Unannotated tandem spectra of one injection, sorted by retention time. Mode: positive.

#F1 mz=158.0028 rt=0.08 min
125.002  999; 106.992  475; 97.008  389; 78.997  92; 128.951  40

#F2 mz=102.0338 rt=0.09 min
56.965  999; 79.018  647; 88.023  251; 84.960  219; 97.008  214; 70.013  106; 78.997  35; 55.055  32

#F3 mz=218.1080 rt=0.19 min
200.128  999; 218.108  863; 194.943  535; 84.960  387; 191.941  292; 200.947  214; 149.012  153; 200.926  146; 180.931  122; 182.936  108; 177.007  98; 199.996  81; 102.970  75; 162.921  67; 131.002  63; 208.926  62; 195.944  60; 72.081  53

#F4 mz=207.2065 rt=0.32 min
104.107  999; 133.035  359; 159.050  231; 151.045  108; 177.061  83; 103.024  58; 171.050  44; 189.061  44; 134.036  37

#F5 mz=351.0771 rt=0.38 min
233.051  999; 215.040  130; 133.035  112; 234.052  98; 251.060  78; 267.134  50; 187.045  42

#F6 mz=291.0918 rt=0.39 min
191.076  999; 147.050  326; 173.066  259; 273.081  187; 291.091  146; 103.024  143; 237.160  133; 165.061  111; 192.078  80; 121.035  44; 86.096  40; 85.013  34

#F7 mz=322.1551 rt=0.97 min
303.141  999; 304.144  295; 322.155  181

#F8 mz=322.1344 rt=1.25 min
303.141  999; 304.144  254; 322.131  57; 233.070  34; 277.094  31

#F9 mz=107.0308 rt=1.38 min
84.015  999; 56.965  556; 93.020  382; 75.010  288; 74.976  70; 62.002  54; 97.008  47; 84.081  40

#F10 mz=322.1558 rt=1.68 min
303.141  999; 304.144  305; 322.154  211; 263.136  57

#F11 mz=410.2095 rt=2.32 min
391.194  999; 410.207  530; 392.198  338; 351.189  69; 201.124  47; 136.073  41; 86.094  36

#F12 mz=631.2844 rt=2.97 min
585.280  999; 233.070  874; 277.095  649; 207.054  555; 251.080  411; 163.028  297; 189.043  278; 321.122  259; 586.283  123; 303.111  115; 365.149  114; 347.138  112; 259.085  98; 541.253  95; 391.164  88; 145.017  74; 409.174  60; 119.001  53

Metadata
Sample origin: Homo sapiens
Acquired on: Q Exactive
Study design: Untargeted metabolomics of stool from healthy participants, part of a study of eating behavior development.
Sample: material: stool; extract: ethanol-water (9:1); clinical group: healthy; method: C18 RP-UHPLC, Q Exactive, positive mode
Title: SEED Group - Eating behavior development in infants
